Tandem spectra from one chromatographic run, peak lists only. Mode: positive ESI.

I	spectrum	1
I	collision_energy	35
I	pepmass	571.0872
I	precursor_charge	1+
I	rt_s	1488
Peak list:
287.1429,4
405.1211,31
419.1243,9
437.1592,14
483.1334,27
484.1966,2
493.0331,2
511.1180,100
512.1076,8
525.0881,9
529.2198,7
543.1575,6
553.0395,23
554.1894,3

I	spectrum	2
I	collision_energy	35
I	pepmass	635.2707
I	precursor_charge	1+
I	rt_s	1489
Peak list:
398.1074,4
454.3058,6
470.0805,5
472.1998,17
473.2341,3
480.2147,6
498.1279,5
589.1843,26
590.3412,10
599.2770,3
607.1993,26
608.2704,8
617.2158,100
618.2026,30

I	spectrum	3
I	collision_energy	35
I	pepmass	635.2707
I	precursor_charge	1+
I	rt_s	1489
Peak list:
398.1876,3
454.2441,8
470.2117,4
472.1851,20
473.3147,4
480.2256,5
498.1545,6
589.2806,27
590.3121,8
599.3248,3
607.2464,32
608.3192,7
617.2194,100
618.2171,23

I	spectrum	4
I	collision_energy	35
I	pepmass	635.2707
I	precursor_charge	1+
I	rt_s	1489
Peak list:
455.2490,7
456.2930,5
472.1783,8
473.2253,18
474.2986,10
481.1923,6
499.2394,5
589.6586,7
590.3423,20
591.2751,32
608.2054,28
609.2239,28
618.2293,99
619.2026,100

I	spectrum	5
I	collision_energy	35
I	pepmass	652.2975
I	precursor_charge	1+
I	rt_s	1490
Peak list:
427.4242,10
470.1319,20
471.2942,26
472.2338,10
480.9285,12
489.9825,14
563.8392,8
606.1046,22
608.1116,9
624.0367,16
633.0808,19
634.0762,100
635.1639,10
643.1113,19

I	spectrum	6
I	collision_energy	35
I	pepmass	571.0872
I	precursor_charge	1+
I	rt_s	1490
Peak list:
287.1106,4
377.1379,3
405.0460,34
419.0461,10
437.1713,14
483.1075,27
511.1274,100
512.0626,9
525.1256,10
529.1181,7
543.1601,6
552.4559,4
553.1128,20
554.1331,3

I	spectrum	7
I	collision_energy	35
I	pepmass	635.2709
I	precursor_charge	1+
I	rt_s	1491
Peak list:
398.2235,4
444.2239,3
454.1772,7
470.1656,5
472.2222,16
473.2687,4
480.1702,7
498.1224,5
589.2462,29
590.3381,10
607.1378,28
608.2656,9
617.2390,100
618.2464,30

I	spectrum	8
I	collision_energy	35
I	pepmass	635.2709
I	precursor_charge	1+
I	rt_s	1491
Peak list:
398.1980,3
454.2252,7
470.1204,5
472.2759,18
473.3094,4
480.2042,6
498.1912,6
589.2955,26
590.2629,8
599.2504,3
607.1977,31
608.3216,7
617.2383,100
618.1904,25

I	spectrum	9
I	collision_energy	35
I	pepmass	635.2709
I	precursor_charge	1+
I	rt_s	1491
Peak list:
455.2642,7
456.2552,6
472.2446,9
473.1822,14
474.1705,12
481.2318,5
590.3222,18
591.2787,32
601.3701,5
607.6543,5
608.3763,23
609.2487,25
618.1687,58
619.2460,100

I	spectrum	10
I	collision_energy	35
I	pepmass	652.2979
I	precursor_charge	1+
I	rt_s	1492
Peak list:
385.7162,9
415.2440,15
468.2818,9
470.2250,10
473.4150,9
488.1265,8
498.0223,9
606.1372,12
616.0859,10
620.7735,11
624.3597,21
633.6598,48
634.4927,100
642.3190,12

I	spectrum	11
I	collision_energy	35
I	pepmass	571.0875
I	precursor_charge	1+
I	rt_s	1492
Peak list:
287.0502,4
377.1410,2
405.0519,33
406.1901,3
419.1332,9
437.1311,15
483.0913,29
511.0765,100
512.2289,8
525.2337,7
528.9854,5
543.1340,5
553.0179,24
554.1006,4

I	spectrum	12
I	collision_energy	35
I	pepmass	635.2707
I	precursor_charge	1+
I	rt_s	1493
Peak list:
398.2175,3
454.1962,7
470.2496,5
472.2589,16
473.3246,3
480.1581,6
498.1422,5
589.2879,30
590.3138,10
599.1868,3
607.1657,26
608.2552,8
617.1929,100
618.2123,30

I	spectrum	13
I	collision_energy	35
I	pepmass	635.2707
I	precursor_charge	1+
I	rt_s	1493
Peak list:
398.2550,3
454.2640,9
455.3926,3
470.1870,5
472.2648,19
473.3594,6
480.1740,5
498.2114,7
589.2786,30
590.2598,14
607.1908,31
608.2810,12
617.2662,100
618.2731,38

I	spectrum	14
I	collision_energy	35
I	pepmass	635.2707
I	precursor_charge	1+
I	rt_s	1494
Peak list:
455.2695,4
456.3179,6
472.2202,7
473.1722,10
474.1786,13
482.2428,4
500.2629,6
590.4604,13
591.2777,31
608.3017,15
609.2194,28
617.3087,4
618.4123,48
619.2784,100

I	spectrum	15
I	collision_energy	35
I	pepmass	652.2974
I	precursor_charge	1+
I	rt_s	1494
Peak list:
235.9158,2
386.3251,2
412.9297,3
488.4368,6
489.7375,3
499.0965,4
514.3660,3
583.8505,3
606.3615,3
616.2850,11
623.3665,6
624.3776,11
633.3619,12
634.0999,100

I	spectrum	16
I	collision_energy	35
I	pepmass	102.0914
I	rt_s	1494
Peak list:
56.3515,1
60.1087,64
61.1668,2
74.1278,15
81.5700,100
84.0809,4
85.1801,6
90.3406,44

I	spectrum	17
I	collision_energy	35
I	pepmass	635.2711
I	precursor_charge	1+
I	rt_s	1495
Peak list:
398.1902,3
454.1497,7
470.0348,5
472.2209,14
473.2390,4
480.1219,6
498.1730,5
589.2177,30
590.1962,9
599.3114,3
607.1726,27
608.1979,8
617.1561,100
618.2443,28

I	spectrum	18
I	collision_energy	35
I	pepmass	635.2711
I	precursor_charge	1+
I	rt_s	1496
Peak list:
398.1763,3
454.2755,10
455.3206,4
470.1268,6
472.2929,20
473.2456,6
480.2269,6
498.1886,7
589.2744,28
590.2773,16
607.1533,33
608.2204,14
617.2267,100
618.2261,47

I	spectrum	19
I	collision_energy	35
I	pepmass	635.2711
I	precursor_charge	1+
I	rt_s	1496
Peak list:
455.2934,6
472.2238,8
473.1769,12
474.1474,13
481.3461,5
500.1307,5
590.3054,11
591.2645,36
601.3008,5
608.4329,17
609.2451,25
617.6396,7
618.4383,40
619.2664,100

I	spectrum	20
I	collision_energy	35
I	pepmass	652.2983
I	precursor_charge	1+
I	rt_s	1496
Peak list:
404.1715,5
410.4133,3
463.0145,3
471.1064,5
489.4592,4
578.8448,3
592.3727,3
606.3192,4
611.4294,3
616.2274,7
623.0936,5
624.3306,4
633.4648,6
634.2278,100

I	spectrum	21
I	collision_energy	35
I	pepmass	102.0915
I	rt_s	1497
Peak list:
60.1387,47
74.2123,7
81.5532,100
85.1942,3
90.3206,38
99.3218,2

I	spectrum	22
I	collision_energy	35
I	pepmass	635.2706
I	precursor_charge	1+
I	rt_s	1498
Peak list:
454.2914,6
455.3028,3
470.2070,4
472.2192,14
473.2362,4
480.1328,6
498.1404,5
589.2360,27
590.2675,9
599.2537,3
607.2044,27
608.1926,7
617.2365,100
618.2268,26

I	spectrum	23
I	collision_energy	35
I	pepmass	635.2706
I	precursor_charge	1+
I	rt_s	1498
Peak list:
454.2471,7
455.2864,3
470.1995,4
472.2210,20
473.2321,7
480.1710,6
498.1558,6
589.2567,27
590.2659,14
599.2914,3
607.1586,33
608.2552,13
617.2204,100
618.2064,42

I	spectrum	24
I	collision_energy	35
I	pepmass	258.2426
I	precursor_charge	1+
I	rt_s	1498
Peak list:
77.0457,14
79.0731,27
91.0754,18
95.1057,38
97.0672,100
101.0786,15
107.1255,84
111.1070,25
121.1456,71
139.1445,20
216.9198,16
230.2558,11
240.1346,48
241.1508,26

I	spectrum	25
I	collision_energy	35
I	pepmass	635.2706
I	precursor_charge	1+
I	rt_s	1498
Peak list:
456.1788,5
471.1270,2
472.1970,5
473.1239,7
474.2068,12
482.2613,4
500.2541,5
590.4118,5
591.3198,28
601.2499,3
608.4600,8
609.2226,22
618.3948,17
619.2062,100

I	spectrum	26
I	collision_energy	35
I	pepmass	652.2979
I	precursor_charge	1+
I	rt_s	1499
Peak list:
404.4324,7
414.3603,3
471.1810,6
489.3343,11
490.3223,3
497.1840,6
506.2277,3
530.6324,4
590.1082,3
599.1436,4
616.1548,6
624.0690,10
634.0980,100
635.1693,9

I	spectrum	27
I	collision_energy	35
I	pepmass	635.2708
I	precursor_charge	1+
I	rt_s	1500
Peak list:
398.2069,3
454.3134,8
470.0669,5
472.2129,15
473.1738,4
480.2101,6
498.1204,4
589.2328,24
590.2640,10
599.2548,3
607.1772,27
608.2256,7
617.1978,100
618.2466,26

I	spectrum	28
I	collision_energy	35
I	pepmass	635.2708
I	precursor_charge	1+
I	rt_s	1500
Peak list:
454.1841,8
455.2668,3
470.1378,4
472.2266,17
473.2061,5
480.2100,5
498.1652,6
589.2732,25
590.3056,10
599.2386,3
607.2094,31
608.2012,10
617.1827,100
618.2169,34

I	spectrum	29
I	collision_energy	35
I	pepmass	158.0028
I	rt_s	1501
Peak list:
107.0052,29
114.1210,1
117.0475,100

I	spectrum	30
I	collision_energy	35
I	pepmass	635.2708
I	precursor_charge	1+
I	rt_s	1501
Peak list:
456.2682,4
472.1688,7
473.4161,10
474.3106,8
481.2155,4
482.3046,3
500.1540,7
590.4945,9
591.2576,27
601.2376,6
608.1491,8
609.2528,25
618.1686,22
619.1896,100

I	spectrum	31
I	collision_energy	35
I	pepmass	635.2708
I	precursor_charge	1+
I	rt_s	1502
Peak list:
398.1570,3
454.2330,6
470.2072,3
472.2341,13
473.2278,2
480.2036,5
498.1348,4
589.2504,21
590.2645,8
599.2711,3
607.2066,27
608.2961,7
617.2342,100
618.2396,27

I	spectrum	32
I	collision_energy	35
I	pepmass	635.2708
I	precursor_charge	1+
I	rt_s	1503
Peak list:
454.1466,10
455.2327,6
470.0847,4
471.3245,4
472.2418,20
473.1917,10
480.1696,6
498.1165,7
589.2363,26
590.3378,23
607.1867,33
608.2164,25
617.2123,100
618.2073,73

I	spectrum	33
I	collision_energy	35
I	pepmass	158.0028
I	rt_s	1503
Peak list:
107.0151,25
117.0147,100

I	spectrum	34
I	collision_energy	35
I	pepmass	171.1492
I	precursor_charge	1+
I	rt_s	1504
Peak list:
70.9224,2
72.0829,100
107.0324,1
109.1093,5
111.1241,4
127.1018,3
130.0744,26
143.1182,7
150.0361,2
153.0640,48
153.9542,2
156.1553,8

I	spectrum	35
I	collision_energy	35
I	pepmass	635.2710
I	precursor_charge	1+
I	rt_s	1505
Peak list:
398.1394,2
454.2960,5
455.2051,2
470.0712,4
472.2012,13
473.1989,3
480.1960,5
498.1560,4
589.2429,21
590.2626,8
607.1765,21
608.2778,7
617.2388,100
618.2446,24

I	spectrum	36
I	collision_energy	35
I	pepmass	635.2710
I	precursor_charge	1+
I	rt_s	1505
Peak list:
454.1873,5
455.1812,7
470.1864,4
472.2064,14
473.2956,14
481.2598,6
499.2300,4
589.2182,10
590.3166,29
600.2563,4
607.3237,17
608.2211,24
617.3738,42
618.2095,100

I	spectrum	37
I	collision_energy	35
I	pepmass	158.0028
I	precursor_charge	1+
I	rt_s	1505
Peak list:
107.0720,26
114.0852,1
116.9999,100

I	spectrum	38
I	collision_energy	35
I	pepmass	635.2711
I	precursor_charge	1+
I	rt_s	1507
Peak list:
398.1620,2
454.1226,5
470.2492,3
472.0545,13
473.2371,2
480.1555,4
498.0629,5
589.2028,16
590.1734,6
599.1818,3
607.1937,22
608.3273,6
617.1979,100
618.3179,24

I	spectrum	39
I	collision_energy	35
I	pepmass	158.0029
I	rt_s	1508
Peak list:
107.0137,26
113.9874,1
117.0236,100

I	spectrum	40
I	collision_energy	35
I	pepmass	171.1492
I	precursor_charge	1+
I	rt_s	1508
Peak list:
89.1122,100
130.1082,5
143.1255,2
150.1540,2
153.0668,5

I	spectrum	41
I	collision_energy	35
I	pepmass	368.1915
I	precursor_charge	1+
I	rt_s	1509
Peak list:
127.0255,5
231.0195,37
233.0973,8
247.9886,4
249.0427,32
299.0868,3
315.0535,30
324.9315,4
327.2132,6
332.0300,15
332.9690,100
350.3624,10
351.1463,4
358.7088,3

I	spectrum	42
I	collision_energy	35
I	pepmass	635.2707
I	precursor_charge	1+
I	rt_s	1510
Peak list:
454.1806,3
470.1374,2
472.2026,6
473.1808,2
480.1107,3
498.1572,2
589.2244,11
590.2991,4
599.2310,2
607.1915,17
608.3091,6
615.2067,2
617.1844,100
618.2307,22

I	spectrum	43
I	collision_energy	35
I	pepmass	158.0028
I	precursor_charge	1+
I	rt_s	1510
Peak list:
107.0035,26
114.0717,1
117.0327,100

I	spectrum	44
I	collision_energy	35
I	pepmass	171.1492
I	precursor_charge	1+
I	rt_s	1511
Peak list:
89.1198,100
130.1048,6
143.1054,1
153.1634,4

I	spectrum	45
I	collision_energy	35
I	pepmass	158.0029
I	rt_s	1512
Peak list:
95.1117,3
97.0244,40
100.9913,2
107.0701,25
113.1086,1
114.0430,2
115.1329,7
116.9659,100
118.0841,5
128.9927,4
138.9884,6
140.0724,1
141.1098,1

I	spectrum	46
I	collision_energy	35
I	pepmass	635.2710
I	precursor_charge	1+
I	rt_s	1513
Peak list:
398.2649,2
426.1741,2
454.1438,4
470.1080,2
472.2105,11
480.2557,4
498.3080,2
589.2121,11
599.3675,2
607.1982,20
617.1805,100

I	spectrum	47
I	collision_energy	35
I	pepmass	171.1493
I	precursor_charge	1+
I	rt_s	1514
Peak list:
72.1068,100
89.9395,1
93.0648,2
107.0506,1
112.8768,3
125.0455,5
129.9981,24
141.1378,3
143.1088,12
147.9342,4
149.8748,3
153.1531,21

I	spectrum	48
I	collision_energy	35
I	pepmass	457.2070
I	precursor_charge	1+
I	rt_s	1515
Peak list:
131.1170,2
135.1348,4
191.1601,40
208.9962,100
249.0643,2
395.0788,2
421.0240,5
437.0943,2
438.1353,8
438.9320,36
440.2212,2

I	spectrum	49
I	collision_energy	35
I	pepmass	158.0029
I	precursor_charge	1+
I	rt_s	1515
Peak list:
107.0096,26
117.0232,100

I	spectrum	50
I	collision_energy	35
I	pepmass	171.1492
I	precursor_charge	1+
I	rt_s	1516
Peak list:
89.1134,100
130.0146,4
143.0989,1
153.1752,5

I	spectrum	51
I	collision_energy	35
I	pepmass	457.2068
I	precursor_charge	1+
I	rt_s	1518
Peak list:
131.0463,2
135.0884,3
149.1639,1
173.0993,7
191.1335,41
209.0438,100
249.0580,7
420.0475,2
421.0085,7
437.2509,3
438.2363,9
439.0379,44
440.2544,2
447.2943,1

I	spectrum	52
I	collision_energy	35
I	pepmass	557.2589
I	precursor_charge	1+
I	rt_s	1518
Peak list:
207.2431,4
233.2337,16
251.1943,5
273.2354,10
291.1364,31
308.9832,16
372.9558,4
394.0742,8
420.3113,17
499.5036,4
521.0381,24
538.6177,32
539.2601,100
540.2886,4

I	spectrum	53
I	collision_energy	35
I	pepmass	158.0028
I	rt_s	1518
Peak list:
107.1202,26
114.0963,1
116.9883,100

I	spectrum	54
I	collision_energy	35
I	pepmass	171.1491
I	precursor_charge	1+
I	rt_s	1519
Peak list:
72.1021,17
73.1007,1
89.1244,100
100.9307,1
111.0980,2
130.1125,4
143.1752,2
153.1041,7

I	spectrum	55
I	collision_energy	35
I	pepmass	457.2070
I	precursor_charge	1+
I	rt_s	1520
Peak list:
135.1630,5
173.1597,7
191.1091,49
209.0879,100
215.1797,3
248.8614,18
403.1342,5
420.1949,5
420.9609,11
437.3955,11
438.2574,22
438.9212,71
439.9600,4
440.9265,4

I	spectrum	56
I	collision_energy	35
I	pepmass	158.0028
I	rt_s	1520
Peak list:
107.0112,26
114.0843,1
117.0330,100

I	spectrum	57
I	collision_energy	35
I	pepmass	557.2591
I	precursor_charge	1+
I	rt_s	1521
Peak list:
207.1361,7
255.1288,6
273.3166,6
291.0970,12
308.9941,7
393.8776,4
410.3262,3
420.2809,28
439.8569,5
487.0925,6
515.3019,3
520.9973,36
539.1613,100
540.2132,6

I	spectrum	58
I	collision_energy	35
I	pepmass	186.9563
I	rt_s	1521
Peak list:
97.0999,15
115.0419,27
124.9798,26
129.1021,9
136.0238,1
141.0020,1
142.8525,24
145.9025,100
159.1465,2
163.9137,10
169.0796,9

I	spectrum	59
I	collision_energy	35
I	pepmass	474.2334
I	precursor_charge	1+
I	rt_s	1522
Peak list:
191.1679,45
284.0549,14
344.7730,15
385.2163,12
387.2640,15
387.9695,17
411.2885,20
426.1150,18
427.6663,28
438.0499,18
456.3325,100
456.9915,41
457.9362,12
463.3589,21

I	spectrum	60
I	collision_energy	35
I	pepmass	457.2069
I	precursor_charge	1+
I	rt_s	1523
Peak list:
135.1519,2
173.1681,6
191.1561,44
209.1171,50
215.1420,5
249.0155,20
403.0272,4
415.4680,2
420.9214,14
437.2969,9
437.9354,10
438.7973,100
440.1026,7
441.0107,3

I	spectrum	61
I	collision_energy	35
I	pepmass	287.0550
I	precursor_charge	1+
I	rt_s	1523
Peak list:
149.0584,14
153.0949,100
161.0501,12
175.1778,6
197.1646,6
203.0664,7
213.1409,9
217.1061,4
231.0730,44
241.0679,59
259.0486,40
268.2565,2
269.1088,67
271.0704,2

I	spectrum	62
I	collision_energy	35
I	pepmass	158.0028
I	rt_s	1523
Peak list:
107.0311,23
114.1049,1
116.9972,100

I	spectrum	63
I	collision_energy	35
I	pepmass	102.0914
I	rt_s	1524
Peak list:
71.0845,2
85.1104,58
88.0840,5
89.8866,100

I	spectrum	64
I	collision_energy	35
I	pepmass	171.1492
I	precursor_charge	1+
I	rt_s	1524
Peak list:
89.0808,100
130.1287,4
153.1718,7

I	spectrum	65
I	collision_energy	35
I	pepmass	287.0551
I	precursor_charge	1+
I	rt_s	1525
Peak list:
149.0961,14
153.0253,100
154.0978,7
161.0747,14
175.0743,7
203.1307,7
213.1574,8
231.0837,47
241.0764,59
242.1081,10
259.0419,37
260.0716,7
269.1065,73
270.0838,10

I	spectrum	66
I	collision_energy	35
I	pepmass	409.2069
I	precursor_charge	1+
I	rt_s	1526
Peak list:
207.1415,4
273.8445,3
308.2932,6
327.0009,7
334.6932,38
335.3513,3
348.8713,7
352.7819,100
367.8466,12
374.3322,6
390.3445,10
391.2534,27
392.9623,3
399.7509,9

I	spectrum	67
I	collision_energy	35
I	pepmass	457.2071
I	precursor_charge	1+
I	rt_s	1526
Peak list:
209.1189,47
281.0167,4
299.2825,6
341.2536,7
411.1335,4
419.9478,6
421.0706,8
429.3319,8
437.2766,9
438.2776,17
439.1234,100
441.1840,16
442.6888,5
447.6600,11

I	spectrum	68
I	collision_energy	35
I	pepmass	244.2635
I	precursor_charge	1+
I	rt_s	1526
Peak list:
85.1072,4
97.0800,46
153.0554,5
171.8903,6
188.1787,5
198.0997,15
199.7801,4
203.1221,79
214.9105,4
216.1549,17
221.0492,16
226.1716,100
227.2083,21
234.7538,4

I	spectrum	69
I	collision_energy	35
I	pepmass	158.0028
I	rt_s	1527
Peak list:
107.0211,29
114.0430,1
117.0081,100

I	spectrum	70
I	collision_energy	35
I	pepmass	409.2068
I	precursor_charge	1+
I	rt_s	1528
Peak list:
334.9875,19
352.3695,25
352.9773,100
366.9474,1
367.7871,2
390.3351,3
390.9979,3
392.1144,1

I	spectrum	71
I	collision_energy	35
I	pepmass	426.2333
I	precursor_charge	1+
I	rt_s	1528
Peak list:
335.0107,1
352.8198,20
407.6679,11
408.6982,100
409.7054,2
417.1180,2

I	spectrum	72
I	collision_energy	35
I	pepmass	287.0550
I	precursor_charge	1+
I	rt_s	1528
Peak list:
149.1251,15
153.0797,100
161.0769,12
175.1059,5
179.1621,2
197.0605,6
203.0403,7
213.0744,8
217.0687,4
231.1266,40
241.0675,69
259.1558,41
269.0874,81
271.1842,3

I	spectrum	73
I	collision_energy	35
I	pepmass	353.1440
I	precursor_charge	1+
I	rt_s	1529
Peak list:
105.0871,1
230.9866,4
248.7659,1
299.2372,2
316.3659,2
317.0193,13
334.9136,100
337.1017,1

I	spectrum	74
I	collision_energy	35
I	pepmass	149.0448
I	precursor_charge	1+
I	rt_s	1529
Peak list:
107.2050,1
121.1303,3
131.0406,4
133.0640,100

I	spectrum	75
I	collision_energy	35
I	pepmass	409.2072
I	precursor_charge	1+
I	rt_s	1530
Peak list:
335.0084,19
352.2717,14
352.9620,100
367.9647,1
390.9846,4

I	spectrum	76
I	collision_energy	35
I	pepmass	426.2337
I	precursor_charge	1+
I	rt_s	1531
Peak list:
352.7922,18
408.0557,24
408.8599,100

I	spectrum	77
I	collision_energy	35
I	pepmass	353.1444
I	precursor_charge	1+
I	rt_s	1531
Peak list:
231.1103,5
298.3518,1
316.9024,15
334.8933,100
337.1274,1

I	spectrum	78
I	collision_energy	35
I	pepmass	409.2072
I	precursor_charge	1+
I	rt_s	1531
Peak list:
227.2195,5
321.8109,6
335.9401,51
346.2778,5
352.7982,29
353.7918,100
362.7387,14
366.4324,5
368.7819,19
374.0468,10
386.9409,7
391.3360,34
392.1168,54
394.3592,5

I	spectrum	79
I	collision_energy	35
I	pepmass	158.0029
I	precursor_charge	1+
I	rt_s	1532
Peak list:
107.1128,26
114.0332,1
117.0312,100

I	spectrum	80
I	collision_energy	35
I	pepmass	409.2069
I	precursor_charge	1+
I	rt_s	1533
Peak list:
334.3954,2
335.1130,19
352.2820,15
352.9310,100
367.8605,2

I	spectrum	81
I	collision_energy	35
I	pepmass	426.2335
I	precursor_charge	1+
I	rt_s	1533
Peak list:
352.8598,24
408.1908,40
408.8488,100

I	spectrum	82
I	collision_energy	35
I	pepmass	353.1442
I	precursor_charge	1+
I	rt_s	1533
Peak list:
212.9634,1
231.0398,4
273.0702,1
298.7837,2
316.1227,1
316.9269,18
334.8881,100
336.8386,1

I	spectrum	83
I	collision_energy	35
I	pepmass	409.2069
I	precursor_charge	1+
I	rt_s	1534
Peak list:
207.2022,6
318.2979,5
329.2118,5
333.2172,6
335.0051,16
336.1783,24
351.3020,10
353.2632,62
354.0621,100
363.9688,8
368.8866,24
373.9499,9
392.2118,75
400.3601,6

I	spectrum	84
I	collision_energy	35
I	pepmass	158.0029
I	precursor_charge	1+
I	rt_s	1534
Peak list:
107.0161,28
114.0717,1
117.0175,100

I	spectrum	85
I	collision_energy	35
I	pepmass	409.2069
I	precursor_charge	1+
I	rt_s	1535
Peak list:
335.1110,16
352.3005,14
352.9342,100
368.0424,1
372.8648,1
390.0028,1
390.9497,5

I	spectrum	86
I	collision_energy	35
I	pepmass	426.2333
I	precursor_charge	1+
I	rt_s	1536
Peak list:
352.2574,2
352.9655,14
390.2150,1
407.8531,10
408.7806,100

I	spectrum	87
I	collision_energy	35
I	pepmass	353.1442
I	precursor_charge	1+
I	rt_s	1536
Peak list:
213.1741,2
231.0504,6
299.0204,2
307.1996,3
308.0390,1
311.6716,2
316.9790,22
335.0347,100
337.2049,1

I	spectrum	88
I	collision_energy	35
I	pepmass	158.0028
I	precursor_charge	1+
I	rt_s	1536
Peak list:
107.0506,26
117.0228,100

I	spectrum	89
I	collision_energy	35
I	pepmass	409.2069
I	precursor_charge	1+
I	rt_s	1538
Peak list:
335.0691,15
351.1685,2
352.8818,100
362.9975,1
363.9342,2
366.7618,3
367.9326,4
385.0021,1
390.3506,5
391.3293,5
399.4168,1

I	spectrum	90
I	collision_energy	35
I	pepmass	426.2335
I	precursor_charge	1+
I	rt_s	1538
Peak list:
238.2188,6
307.1702,5
344.6964,5
345.3511,6
352.0485,5
352.9243,100
353.6537,9
379.9116,4
381.6722,7
382.7462,6
385.0550,15
391.4583,6
407.0164,15
417.1490,9

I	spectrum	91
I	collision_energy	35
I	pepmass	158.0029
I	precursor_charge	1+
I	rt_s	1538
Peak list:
107.0180,26
114.0702,1
117.0358,100

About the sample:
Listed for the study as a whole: Physcomitrium patens, blank sample
Acquired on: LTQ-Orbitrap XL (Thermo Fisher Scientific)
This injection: tissue: gametophore; organism: Physcomitrium patens; treatment: control; strain: Gransden
Study: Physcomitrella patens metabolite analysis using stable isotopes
